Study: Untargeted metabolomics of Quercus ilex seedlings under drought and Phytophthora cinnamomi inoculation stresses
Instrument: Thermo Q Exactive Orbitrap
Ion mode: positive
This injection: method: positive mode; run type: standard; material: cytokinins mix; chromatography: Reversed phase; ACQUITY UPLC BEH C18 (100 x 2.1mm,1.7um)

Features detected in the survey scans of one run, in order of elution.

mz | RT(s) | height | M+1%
72.081 | 266 | 8.9e4 | -
149.023 | 267 | 2.7e5 | -
185.989 | 267 | 1.1e5 | -
161.010 | 267 | 9.5e4 | -
234.907 | 267 | 9.4e4 | -
182.991 | 267 | 9.1e4 | -
107.070 | 267 | 7.9e4 | -
234.135 | 268 | 3.9e5 | -
209.081 | 268 | 1.3e5 | -
95.049 | 268 | 9.6e4 | -
127.075 | 268 | 2.7e5 | -
222.112 | 268 | 1.9e5 | -
128.019 | 268 | 1.0e5 | -
163.984 | 269 | 1.7e5 | -
151.008 | 269 | 1.3e5 | -
102.055 | 269 | 8.9e4 | -
149.018 | 270 | 9.7e4 | -
183.066 | 270 | 9.1e4 | -
230.935 | 270 | 8.9e4 | -
190.989 | 271 | 1.0e5 | -
164.034 | 271 | 1.0e5 | -
171.992 | 271 | 9.2e4 | -
163.971 | 272 | 2.2e5 | -
195.099 | 272 | 1.2e5 | -
213.110 | 272 | 1.0e5 | -
196.154 | 272 | 7.8e4 | -
210.112 | 273 | 1.1e5 | -
167.071 | 273 | 9.8e4 | -
220.060 | 273 | 9.6e4 | -
153.007 | 273 | 9.3e4 | -
104.070 | 273 | 1.1e5 | -
207.099 | 274 | 8.8e5 | -
167.107 | 274 | 5.4e5 | -
185.117 | 274 | 3.7e5 | -
121.101 | 274 | 2.1e5 | -
98.520 | 274 | 1.2e5 | -
160.013 | 274 | 9.3e4 | -
212.118 | 274 | 8.7e4 | -
201.932 | 275 | 1.0e5 | -
284.907 | 275 | 9.5e4 | -
199.169 | 275 | 9.0e4 | -
80.973 | 275 | 8.9e4 | -
227.932 | 275 | 8.6e4 | -
266.934 | 276 | 4.8e5 | -
128.107 | 276 | 2.6e5 | -
164.973 | 276 | 1.6e5 | -
127.050 | 276 | 1.1e5 | -
137.029 | 276 | 9.9e4 | -
196.961 | 276 | 9.4e4 | -
118.974 | 276 | 9.1e4 | -
155.029 | 276 | 8.0e4 | -
114.055 | 276 | 7.5e4 | -
346.891 | 277 | 1.5e5 | -
306.191 | 277 | 1.4e5 | -
142.991 | 277 | 1.1e5 | -
309.227 | 277 | 1.0e5 | -
283.115 | 278 | 1.4e5 | -
128.019 | 278 | 1.1e5 | -
215.125 | 279 | 3.5e5 | -
149.023 | 279 | 2.6e5 | -
324.159 | 280 | 1.5e5 | -
186.045 | 280 | 1.1e5 | -
393.209 | 281 | 1.3e6 | 21
371.227 | 281 | 6.1e5 | -
149.096 | 281 | 1.1e5 | -
416.285 | 282 | 2.7e5 | -
402.233 | 282 | 2.5e5 | -
407.189 | 282 | 2.3e5 | -
204.056 | 282 | 1.0e5 | -
149.006 | 282 | 1.3e5 | -
211.094 | 282 | 1.1e5 | -
165.988 | 282 | 9.1e4 | -
184.930 | 282 | 7.8e4 | -
294.191 | 283 | 1.4e5 | -
151.075 | 283 | 1.4e5 | -
181.122 | 283 | 1.1e5 | -
116.107 | 283 | 1.0e5 | -
197.007 | 285 | 5.2e5 | -
129.091 | 285 | 4.4e5 | -
107.028 | 285 | 2.3e5 | -
176.983 | 285 | 1.1e5 | -
260.001 | 285 | 1.0e5 | -
100.932 | 285 | 1.0e5 | -
137.991 | 285 | 9.4e4 | -
167.983 | 286 | 1.2e5 | -
218.023 | 286 | 1.1e5 | -
392.287 | 286 | 1.0e5 | -
159.969 | 286 | 1.0e5 | -
144.032 | 286 | 1.0e5 | -
95.049 | 286 | 9.3e4 | -
176.092 | 286 | 8.9e4 | -
197.117 | 287 | 1.1e5 | -
126.981 | 287 | 9.5e4 | -
171.992 | 287 | 9.0e4 | -
334.222 | 288 | 3.3e5 | -
294.920 | 288 | 2.1e5 | -
190.989 | 288 | 1.2e5 | -
436.342 | 288 | 1.2e5 | -
132.102 | 288 | 9.7e4 | -
99.451 | 288 | 9.5e4 | -
133.065 | 288 | 9.3e4 | -
178.981 | 288 | 8.6e4 | -
137.029 | 288 | 8.6e4 | -
131.995 | 289 | 1.1e5 | -
101.940 | 289 | 9.2e4 | -
117.586 | 290 | 1.2e5 | -
98.520 | 290 | 9.9e4 | -
153.042 | 290 | 8.8e4 | -
148.156 | 290 | 8.7e4 | -
149.876 | 290 | 8.6e4 | -
130.965 | 291 | 8.2e5 | -
85.065 | 291 | 2.1e5 | -
116.990 | 291 | 1.8e5 | -
209.080 | 291 | 1.1e5 | -
227.128 | 291 | 8.2e4 | -
81.070 | 291 | 8.8e4 | -
100.957 | 291 | 8.3e4 | -
247.974 | 292 | 7.0e5 | -
324.159 | 292 | 1.1e5 | -
354.867 | 292 | 9.6e4 | -
252.918 | 292 | 9.3e4 | -
309.227 | 293 | 1.0e5 | -
204.056 | 293 | 9.6e4 | -
120.959 | 293 | 8.1e4 | -
239.089 | 295 | 3.9e5 | -
141.018 | 295 | 9.5e4 | -
111.055 | 295 | 1.1e5 | -
149.023 | 296 | 2.3e5 | -
133.049 | 296 | 1.0e5 | -
133.065 | 296 | 9.3e4 | -
437.235 | 297 | 9.2e5 | -
415.253 | 297 | 4.7e5 | -
294.191 | 297 | 1.7e5 | -
153.992 | 297 | 9.2e4 | -
227.089 | 297 | 9.1e4 | -
101.940 | 298 | 9.8e4 | -
427.433 | 298 | 8.6e4 | -
116.990 | 299 | 2.0e5 | -
197.003 | 299 | 1.8e5 | -
271.115 | 299 | 1.7e5 | -
116.948 | 299 | 1.4e5 | -
255.232 | 299 | 9.2e4 | -
183.062 | 300 | 1.8e5 | -
188.128 | 300 | 8.8e5 | -
142.123 | 300 | 2.9e5 | -
153.091 | 300 | 2.6e5 | -
141.983 | 300 | 1.0e5 | -
190.989 | 300 | 9.8e4 | -
240.925 | 301 | 2.3e5 | -
185.117 | 301 | 1.2e5 | -
167.071 | 301 | 1.1e5 | -
146.053 | 301 | 1.0e5 | -
226.141 | 303 | 1.2e6 | 11
217.191 | 303 | 7.5e5 | -
249.217 | 303 | 3.7e5 | -
187.133 | 303 | 3.0e5 | -
210.089 | 303 | 2.5e5 | -
186.149 | 303 | 2.2e5 | -
173.117 | 303 | 1.3e5 | -
199.180 | 303 | 1.3e5 | -
211.130 | 303 | 1.3e5 | -
104.070 | 303 | 9.1e4 | -
87.960 | 304 | 1.9e5 | -
116.390 | 304 | 1.3e5 | -
157.170 | 304 | 1.2e5 | -
189.148 | 304 | 1.2e5 | -
149.023 | 304 | 2.4e5 | -
164.973 | 304 | 1.2e5 | -
234.907 | 304 | 9.9e4 | -
149.875 | 304 | 9.5e4 | -
98.520 | 304 | 8.9e4 | -
99.451 | 304 | 8.8e4 | -
149.006 | 305 | 1.5e5 | -
128.019 | 305 | 8.9e4 | -
301.127 | 306 | 7.1e5 | -
236.113 | 306 | 3.6e5 | -
285.131 | 306 | 9.9e4 | -
148.156 | 306 | 9.7e4 | -
152.947 | 306 | 9.5e4 | -
118.974 | 306 | 9.5e4 | -
241.068 | 307 | 9.3e5 | -
159.065 | 307 | 6.2e5 | -
264.144 | 307 | 1.9e5 | -
127.050 | 308 | 1.1e5 | -
209.081 | 309 | 1.3e5 | -
135.039 | 309 | 1.1e5 | -
155.029 | 309 | 1.1e5 | -
178.984 | 309 | 9.4e4 | -
194.007 | 310 | 8.4e5 | -
481.262 | 310 | 8.1e5 | -
476.306 | 310 | 8.0e5 | -
190.989 | 310 | 1.0e5 | -
309.227 | 310 | 9.0e4 | -
214.963 | 311 | 1.0e6 | -
158.081 | 311 | 9.5e4 | -
183.063 | 311 | 7.9e4 | -
163.984 | 312 | 1.7e5 | -
189.043 | 313 | 1.2e5 | -
171.062 | 313 | 9.5e4 | -
430.862 | 313 | 9.4e4 | -
227.128 | 313 | 9.3e4 | -
163.971 | 313 | 2.0e5 | -
223.094 | 313 | 1.4e5 | -
107.049 | 313 | 1.1e5 | -
185.989 | 313 | 9.4e4 | -
194.117 | 314 | 9.2e5 | -
211.094 | 314 | 1.3e5 | -
100.932 | 314 | 1.1e5 | -
141.983 | 314 | 1.1e5 | -
163.112 | 314 | 9.4e4 | -
149.006 | 315 | 1.8e5 | -
290.196 | 315 | 1.0e5 | -
196.154 | 315 | 9.8e4 | -
267.120 | 316 | 1.2e5 | -
255.232 | 316 | 8.9e4 | -
86.060 | 317 | 1.1e5 | -
143.950 | 317 | 9.1e4 | -
116.390 | 317 | 1.7e5 | -
111.055 | 317 | 1.0e5 | -
285.131 | 318 | 1.3e5 | -
142.991 | 318 | 1.1e5 | -
250.956 | 318 | 9.1e4 | -
133.101 | 318 | 8.6e4 | -
283.263 | 318 | 8.3e4 | -
120.959 | 318 | 8.2e4 | -
197.078 | 319 | 3.4e5 | -
117.586 | 319 | 1.7e5 | -
198.007 | 319 | 1.6e5 | -
164.973 | 319 | 1.5e5 | -
148.156 | 319 | 1.4e5 | -
149.875 | 319 | 1.4e5 | -
203.128 | 319 | 1.3e5 | -
116.107 | 319 | 1.1e5 | -
147.044 | 319 | 1.1e5 | -
98.521 | 319 | 1.1e5 | -
99.451 | 319 | 1.0e5 | -
154.965 | 319 | 1.0e5 | -
195.099 | 319 | 1.0e5 | -
175.096 | 320 | 8.1e4 | -
271.151 | 321 | 1.1e5 | -
149.023 | 322 | 2.2e5 | -
160.990 | 322 | 1.3e5 | -
157.086 | 322 | 9.1e4 | -
122.060 | 322 | 8.4e4 | -
153.034 | 322 | 1.2e6 | -
133.065 | 322 | 9.8e4 | -
309.227 | 322 | 9.0e4 | -
119.987 | 323 | 1.3e6 | -
120.994 | 323 | 2.1e5 | -
218.956 | 323 | 1.8e5 | -
117.980 | 323 | 1.3e5 | -
152.070 | 323 | 1.3e5 | -
197.118 | 323 | 1.2e5 | -
137.993 | 323 | 1.1e5 | -
237.109 | 323 | 9.8e4 | -
199.169 | 323 | 8.4e4 | -
126.989 | 323 | 8.2e4 | -
206.115 | 324 | 5.5e5 | -
181.002 | 324 | 2.3e5 | -
109.065 | 324 | 2.2e5 | -
141.018 | 324 | 1.0e5 | -
176.092 | 324 | 9.6e4 | -
167.988 | 325 | 8.5e4 | -
338.147 | 326 | 6.3e5 | -
158.027 | 326 | 7.8e4 | -
167.071 | 327 | 1.1e5 | -
329.157 | 327 | 9.6e4 | -
185.117 | 328 | 8.9e4 | -
100.932 | 328 | 8.9e4 | -
167.107 | 329 | 2.9e5 | -
149.023 | 329 | 2.5e5 | -
162.959 | 329 | 1.3e5 | -
185.057 | 330 | 3.1e5 | -
146.053 | 330 | 1.0e5 | -
133.049 | 330 | 7.5e4 | -
125.060 | 331 | 2.3e5 | -
260.001 | 331 | 1.1e5 | -
169.050 | 331 | 1.8e5 | -
237.109 | 331 | 1.0e5 | -
130.965 | 332 | 8.5e5 | -
207.099 | 332 | 2.4e5 | -
169.122 | 332 | 2.3e5 | -
135.044 | 332 | 1.2e5 | -
223.093 | 332 | 8.9e4 | -
155.070 | 333 | 1.2e5 | -
379.875 | 333 | 1.0e5 | -
136.073 | 333 | 9.7e4 | -
167.971 | 333 | 8.9e4 | -
149.034 | 334 | 1.8e5 | -
183.138 | 334 | 9.9e4 | -
124.972 | 334 | 7.7e4 | -
126.042 | 335 | 9.7e4 | -
158.081 | 335 | 9.6e4 | -
181.029 | 337 | 9.7e5 | -
191.104 | 337 | 2.4e5 | -
149.019 | 337 | 2.2e5 | -
223.998 | 337 | 1.8e5 | -
163.983 | 337 | 1.7e5 | -
98.987 | 337 | 1.5e5 | -
245.128 | 337 | 1.1e5 | -
196.012 | 337 | 1.1e5 | -
284.907 | 338 | 8.0e4 | -
226.141 | 339 | 9.3e5 | -
158.117 | 339 | 3.8e5 | -
249.217 | 339 | 3.4e5 | -
172.133 | 339 | 3.4e5 | -
144.065 | 339 | 1.4e5 | -
148.002 | 339 | 1.4e5 | -
95.085 | 339 | 1.1e5 | -
133.101 | 339 | 8.9e4 | -
165.975 | 339 | 8.9e4 | -
103.075 | 340 | 1.3e6 | -
130.965 | 340 | 8.1e5 | -
445.826 | 340 | 1.0e5 | -
211.094 | 340 | 9.2e4 | -
172.058 | 340 | 1.1e5 | -
210.007 | 340 | 1.0e5 | -
99.451 | 340 | 1.0e5 | -
136.112 | 340 | 9.1e4 | -
229.141 | 341 | 2.7e5 | -
329.157 | 341 | 2.2e5 | -
107.049 | 341 | 9.3e4 | -
277.141 | 342 | 4.0e5 | -
309.227 | 342 | 1.0e5 | -
85.963 | 342 | 9.3e4 | -
219.138 | 343 | 4.9e5 | -
360.129 | 343 | 4.0e5 | -
151.075 | 343 | 1.1e5 | -
98.520 | 343 | 1.0e5 | -
162.907 | 343 | 1.0e5 | -
203.016 | 343 | 9.2e4 | -
120.959 | 343 | 9.0e4 | -
273.076 | 344 | 2.2e5 | -
228.978 | 344 | 1.3e5 | -
144.065 | 344 | 1.3e5 | -
354.867 | 344 | 1.1e5 | -
111.055 | 344 | 1.0e5 | -
216.911 | 344 | 9.0e4 | -
118.974 | 344 | 8.3e4 | -
265.939 | 345 | 1.0e5 | -
227.128 | 345 | 1.0e5 | -
195.099 | 346 | 3.4e5 | -
267.120 | 346 | 1.9e5 | -
173.117 | 346 | 1.2e5 | -
285.131 | 346 | 9.5e4 | -
86.060 | 347 | 1.2e5 | -
154.941 | 347 | 1.0e5 | -
136.073 | 347 | 1.0e5 | -
130.058 | 347 | 9.2e4 | -
215.070 | 348 | 5.4e5 | -
237.052 | 348 | 2.7e5 | -
146.974 | 348 | 2.6e5 | -
173.981 | 348 | 1.1e5 | -
143.950 | 348 | 1.0e5 | -
149.018 | 348 | 2.0e5 | -
269.136 | 348 | 1.1e5 | -
251.125 | 348 | 1.1e5 | -
178.984 | 348 | 9.6e4 | -
146.053 | 348 | 9.1e4 | -
197.078 | 349 | 5.9e5 | -
143.070 | 349 | 2.9e5 | -
143.107 | 349 | 2.5e5 | -
251.185 | 349 | 2.1e5 | -
146.060 | 349 | 1.1e5 | -
175.096 | 350 | 2.3e5 | -
149.017 | 350 | 1.7e5 | -
164.973 | 350 | 1.3e5 | -
225.109 | 350 | 9.8e4 | -
98.521 | 350 | 9.8e4 | -
99.451 | 350 | 9.4e4 | -
125.096 | 351 | 5.9e5 | -
273.167 | 351 | 4.0e5 | -
137.132 | 351 | 1.1e5 | -
208.191 | 352 | 1.3e6 | -
184.169 | 352 | 8.8e4 | -
107.070 | 353 | 5.9e5 | -
216.911 | 354 | 1.0e5 | -
271.151 | 355 | 9.4e4 | -
223.094 | 356 | 2.5e5 | -
107.001 | 356 | 1.2e5 | -
288.915 | 356 | 1.0e5 | -
179.040 | 356 | 8.5e4 | -
183.078 | 357 | 3.3e5 | -
208.130 | 357 | 2.0e5 | -
171.062 | 357 | 1.2e5 | -
167.071 | 357 | 1.1e5 | -
177.957 | 357 | 1.1e5 | -
117.981 | 357 | 1.0e5 | -
128.980 | 357 | 9.2e4 | -
123.117 | 357 | 5.9e5 | -
169.122 | 357 | 2.7e5 | -
107.085 | 357 | 2.4e5 | -
201.088 | 357 | 2.3e5 | -
186.149 | 357 | 1.7e5 | -
161.096 | 358 | 6.4e5 | -
329.157 | 358 | 1.3e5 | -
163.983 | 358 | 1.2e5 | -
239.125 | 358 | 1.1e5 | -
116.981 | 359 | 2.6e5 | -
285.131 | 359 | 1.9e5 | -
